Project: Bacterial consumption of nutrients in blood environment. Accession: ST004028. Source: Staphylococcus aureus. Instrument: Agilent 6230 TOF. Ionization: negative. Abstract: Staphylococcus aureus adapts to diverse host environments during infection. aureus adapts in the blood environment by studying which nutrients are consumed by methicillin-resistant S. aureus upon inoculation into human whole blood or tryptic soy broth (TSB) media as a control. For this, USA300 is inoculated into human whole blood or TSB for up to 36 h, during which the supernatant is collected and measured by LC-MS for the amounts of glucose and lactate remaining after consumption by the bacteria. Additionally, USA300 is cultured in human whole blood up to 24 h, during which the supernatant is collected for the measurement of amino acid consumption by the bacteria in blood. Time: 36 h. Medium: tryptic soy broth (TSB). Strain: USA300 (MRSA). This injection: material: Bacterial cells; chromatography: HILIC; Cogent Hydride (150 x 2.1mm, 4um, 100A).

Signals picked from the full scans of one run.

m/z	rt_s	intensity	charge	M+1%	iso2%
289.138	263	7.1e4	-	-	-
487.302	264	6.9e4	-	-	-
442.222	265	6.7e4	-	-	-
364.163	266	1.6e5	1	20	-
391.100	270	2.7e6	1	16	35
418.119	270	4.1e5	1	17	17
469.116	271	4.4e5	1	18	5
401.129	271	1.9e5	-	-	-
302.074	276	6.0e4	-	-	-
888.269	277	7.0e4	1	40	18
295.105	277	6.1e4	-	-	-
499.184	278	7.0e4	-	-	-
236.023	280	9.0e4	-	-	-
186.017	280	5.4e4	-	-	-
91.003	281	4.8e6	1	3	-
132.924	281	5.9e4	-	-	-
632.296	282	8.5e4	-	-	-
362.101	283	6.7e5	1	18	35
440.119	284	7.9e4	1	24	-
421.217	284	5.6e4	-	-	-
378.095	286	1.0e5	-	-	-
239.058	287	3.8e5	-	-	-
401.114	287	1.4e5	-	-	-
293.115	287	1.3e5	-	-	-
241.055	287	1.3e5	-	-	-
203.081	287	9.5e4	-	-	-
271.069	287	8.2e4	-	-	-
491.254	287	8.1e4	1	36	-
681.178	287	7.4e4	1	32	-
703.159	287	5.9e4	1	27	-
390.179	287	5.7e4	-	-	-
408.175	287	5.6e4	-	-	-
387.184	287	5.3e4	-	-	-
326.123	288	3.0e5	1	20	-
346.156	288	6.2e4	-	-	-
245.112	289	2.0e5	1	12	-
286.140	289	1.5e5	-	-	-
180.065	289	1.1e5	1	13	-
300.154	289	6.5e4	-	-	-
584.282	289	6.5e4	-	-	-
